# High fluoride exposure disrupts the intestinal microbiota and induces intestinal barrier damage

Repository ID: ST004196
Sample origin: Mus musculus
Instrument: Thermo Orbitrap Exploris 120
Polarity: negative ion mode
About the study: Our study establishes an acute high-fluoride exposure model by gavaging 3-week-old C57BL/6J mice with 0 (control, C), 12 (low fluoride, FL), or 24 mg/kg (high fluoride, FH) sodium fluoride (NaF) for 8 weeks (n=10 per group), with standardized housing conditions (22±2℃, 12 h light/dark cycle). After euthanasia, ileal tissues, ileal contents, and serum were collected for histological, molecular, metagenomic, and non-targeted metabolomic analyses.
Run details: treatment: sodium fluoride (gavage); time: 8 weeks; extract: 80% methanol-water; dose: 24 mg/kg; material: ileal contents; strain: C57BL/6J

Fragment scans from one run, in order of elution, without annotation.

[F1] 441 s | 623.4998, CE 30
80.965 ... 26
141.960 ... 43
152.996 ... 100
178.884 ... 63
196.895 ... 60
247.246 ... 21
283.124 ... 20
339.325 ... 67
381.311 ... 44
503.184 ... 42
520.186 ... 27
544.211 ... 34
578.513 ... 31

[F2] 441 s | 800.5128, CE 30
88.948 ... 4
116.928 ... 7
117.928 ... 1
496.272 ... 1
800.512 ... 100

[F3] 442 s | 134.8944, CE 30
134.868 ... 2
134.894 ... 100
134.922 ... 1

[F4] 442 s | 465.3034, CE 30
96.960 ... 7
465.303 ... 100

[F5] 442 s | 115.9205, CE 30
99.926 ... 4
115.920 ... 100

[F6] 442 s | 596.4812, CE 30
79.957 ... 25
152.996 ... 63
279.231 ... 31
339.158 ... 56
340.158 ... 100
465.303 ... 32
518.299 ... 24

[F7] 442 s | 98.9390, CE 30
97.931 ... 1
98.939 ... 100

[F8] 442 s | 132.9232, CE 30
100.933 ... 25
115.920 ... 100
116.920 ... 3
132.923 ... 43

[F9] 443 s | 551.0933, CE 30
102.933 ... 33
130.940 ... 9
146.923 ... 100
148.939 ... 15
162.884 ... 7
192.928 ... 19
206.874 ... 8
309.137 ... 4
311.152 ... 12
339.157 ... 3
357.157 ... 29
365.056 ... 23
367.071 ... 24
371.102 ... 5
417.109 ... 4

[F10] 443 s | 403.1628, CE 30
102.933 ... 100
121.151 ... 2
124.902 ... 3
130.939 ... 27
233.784 ... 3
261.116 ... 7
263.131 ... 6
265.147 ... 18
267.163 ... 7
307.120 ... 11
309.136 ... 61
311.152 ... 90
311.198 ... 4
313.167 ... 3
335.125 ... 3
337.142 ... 18
339.159 ... 15
357.157 ... 48

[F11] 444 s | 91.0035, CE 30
44.998 ... 100

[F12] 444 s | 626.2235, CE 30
78.959 ... 6
152.995 ... 3
154.905 ... 6
164.889 ... 3
180.906 ... 2
182.900 ... 4
196.845 ... 3
196.915 ... 3
205.927 ... 3
210.931 ... 5
221.910 ... 7
226.926 ... 23
239.921 ... 14
240.835 ... 2
244.936 ... 11
257.931 ... 20
295.947 ... 10
311.942 ... 3
313.957 ... 32
437.160 ... 17
463.175 ... 4
493.186 ... 76
494.188 ... 5
506.181 ... 2
524.191 ... 4
580.218 ... 100
581.221 ... 8

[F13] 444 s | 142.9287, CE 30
98.939 ... 100
99.045 ... 3
142.927 ... 2

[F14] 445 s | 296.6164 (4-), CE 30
132.924 ... 1
162.884 ... 5
204.859 ... 1
206.874 ... 3
296.616 ... 100
496.272 ... 2

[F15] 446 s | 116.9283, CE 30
99.926 ... 1
116.928 ... 100

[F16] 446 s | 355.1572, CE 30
84.939 ... 11
99.926 ... 2
100.933 ... 11
116.928 ... 44
163.928 ... 2
206.825 ... 1
207.918 ... 1
221.874 ... 2
266.776 ... 4
267.774 ... 1
269.211 ... 1
293.157 ... 5
309.316 ... 1
311.168 ... 19
337.147 ... 4
355.157 ... 100

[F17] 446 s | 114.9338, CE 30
97.931 ... 2
99.925 ... 1
114.934 ... 100

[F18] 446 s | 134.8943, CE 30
134.866 ... 1
134.894 ... 100
134.922 ... 1
135.031 ... 1

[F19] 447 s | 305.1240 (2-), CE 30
80.965 ... 1
96.853 ... 1
96.960 ... 3
118.944 ... 1
160.842 ... 1
215.865 ... 2
305.124 ... 100
513.288 ... 2

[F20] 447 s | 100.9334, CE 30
99.926 ... 1
100.933 ... 100
100.961 ... 1

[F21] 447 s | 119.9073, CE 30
59.014 ... 3
119.907 ... 100

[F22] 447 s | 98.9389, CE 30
55.019 ... 1
71.014 ... 1
98.939 ... 100

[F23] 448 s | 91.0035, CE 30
44.998 ... 100

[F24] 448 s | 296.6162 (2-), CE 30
96.960 ... 36
98.955 ... 5
134.894 ... 18
136.891 ... 6
207.831 ... 6
296.616 ... 63
298.117 ... 100
298.245 ... 5
496.273 ... 10
497.276 ... 30
498.275 ... 8

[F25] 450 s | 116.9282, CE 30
99.926 ... 1
116.928 ... 100

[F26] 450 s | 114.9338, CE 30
97.931 ... 1
114.934 ... 100

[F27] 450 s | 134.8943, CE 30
90.924 ... 1
91.912 ... 1
134.894 ... 100

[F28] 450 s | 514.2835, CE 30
57.144 ... 4
514.283 ... 100

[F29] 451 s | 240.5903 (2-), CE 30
63.962 ... 57
79.957 ... 100
80.965 ... 4
120.899 ... 2
132.997 ... 5
150.994 ... 8
151.923 ... 4
165.010 ... 5
178.018 ... 4
192.034 ... 3
206.050 ... 2
234.080 ... 6
235.087 ... 3
240.591 ... 10
289.134 ... 23
290.139 ... 2
302.143 ... 4
306.101 ... 3
330.137 ... 47
331.142 ... 7
400.218 ... 3

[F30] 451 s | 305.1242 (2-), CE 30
79.957 ... 1
96.960 ... 3
118.943 ... 1
143.935 ... 1
145.931 ... 1
160.841 ... 1
171.875 ... 1
215.865 ... 3
233.876 ... 1
305.124 ... 100
512.265 ... 1
513.287 ... 3

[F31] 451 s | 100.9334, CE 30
73.029 ... 1
100.933 ... 100

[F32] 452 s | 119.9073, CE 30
59.014 ... 4
119.907 ... 100

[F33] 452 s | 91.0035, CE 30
44.998 ... 100

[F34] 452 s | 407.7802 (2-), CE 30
99.926 ... 5
100.933 ... 6
101.645 ... 4
155.861 ... 6
173.871 ... 100
179.852 ... 4
191.881 ... 27
217.861 ... 19
234.748 ... 4
241.902 ... 4
247.817 ... 16
258.339 ... 5
261.614 ... 5
261.850 ... 35
263.812 ... 14
265.830 ... 7
273.795 ... 14
291.806 ... 27
317.783 ... 5
335.795 ... 13
658.588 ... 5

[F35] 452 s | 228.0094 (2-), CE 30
79.957 ... 27
93.909 ... 21
96.960 ... 2
137.899 ... 100
155.915 ... 7
173.926 ... 4
182.896 ... 4
188.031 ... 50
188.532 ... 10
228.009 ... 39
269.012 ... 13
376.061 ... 6

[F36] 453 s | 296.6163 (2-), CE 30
96.960 ... 3
296.616 ... 100
496.273 ... 3
497.278 ... 1

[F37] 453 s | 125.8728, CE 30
41.998 ... 1
125.873 ... 100

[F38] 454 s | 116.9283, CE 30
73.030 ... 1
99.926 ... 1
116.928 ... 100

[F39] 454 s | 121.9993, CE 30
41.998 ... 100
121.999 ... 65

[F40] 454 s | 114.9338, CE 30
97.931 ... 1
114.934 ... 100

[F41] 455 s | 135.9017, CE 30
91.912 ... 100
92.904 ... 2
92.913 ... 2
92.920 ... 16
135.903 ... 11

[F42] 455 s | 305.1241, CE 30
80.965 ... 1
96.960 ... 6
99.945 ... 1
118.944 ... 3
127.870 ... 1
143.935 ... 2
144.872 ... 1
145.931 ... 2
162.839 ... 2
162.933 ... 1
171.875 ... 3
173.871 ... 1
177.912 ... 1
215.865 ... 8
233.876 ... 1
297.972 ... 1
305.124 ... 100

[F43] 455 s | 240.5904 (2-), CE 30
53.325 ... 2
63.962 ... 64
69.478 ... 2
79.957 ... 100
80.966 ... 3
120.898 ... 4
132.997 ... 5
150.994 ... 10
151.923 ... 20
178.018 ... 4
184.043 ... 3
192.032 ... 2
197.873 ... 2
206.048 ... 3
207.972 ... 2
212.915 ... 3
227.509 ... 2
234.080 ... 6
235.086 ... 3
240.590 ... 7
260.578 ... 2
289.135 ... 21
290.138 ... 4
302.141 ... 4
306.101 ... 3
330.137 ... 49
331.141 ... 9

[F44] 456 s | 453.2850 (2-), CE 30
145.930 ... 11
173.871 ... 3
217.860 ... 57
219.876 ... 8
235.871 ... 12
263.866 ... 41
307.855 ... 9
319.800 ... 4
407.279 ... 100
407.349 ... 4
408.282 ... 24
453.282 ... 8

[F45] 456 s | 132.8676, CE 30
71.014 ... 1
72.908 ... 1
100.934 ... 1
115.921 ... 4
132.868 ... 100

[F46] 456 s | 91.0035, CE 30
44.998 ... 100

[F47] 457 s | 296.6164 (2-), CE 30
96.960 ... 3
296.616 ... 100
496.272 ... 3
497.281 ... 1

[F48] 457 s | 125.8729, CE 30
41.998 ... 1
125.873 ... 100

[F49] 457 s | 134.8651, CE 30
44.998 ... 1
90.925 ... 2
91.912 ... 6
134.865 ... 100

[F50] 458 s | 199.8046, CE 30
61.988 ... 12
79.957 ... 40
93.909 ... 31
98.956 ... 8
109.904 ... 53
114.951 ... 3
121.030 ... 4
125.873 ... 6
125.898 ... 7
126.951 ... 7
137.899 ... 59
142.946 ... 17
153.894 ... 7
154.946 ... 8
155.897 ... 11
156.103 ... 4
160.018 ... 37
162.839 ... 45
164.836 ... 37
170.941 ... 6
171.905 ... 5
199.805 ... 100

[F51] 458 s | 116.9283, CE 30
73.029 ... 1
99.926 ... 1
116.928 ... 100
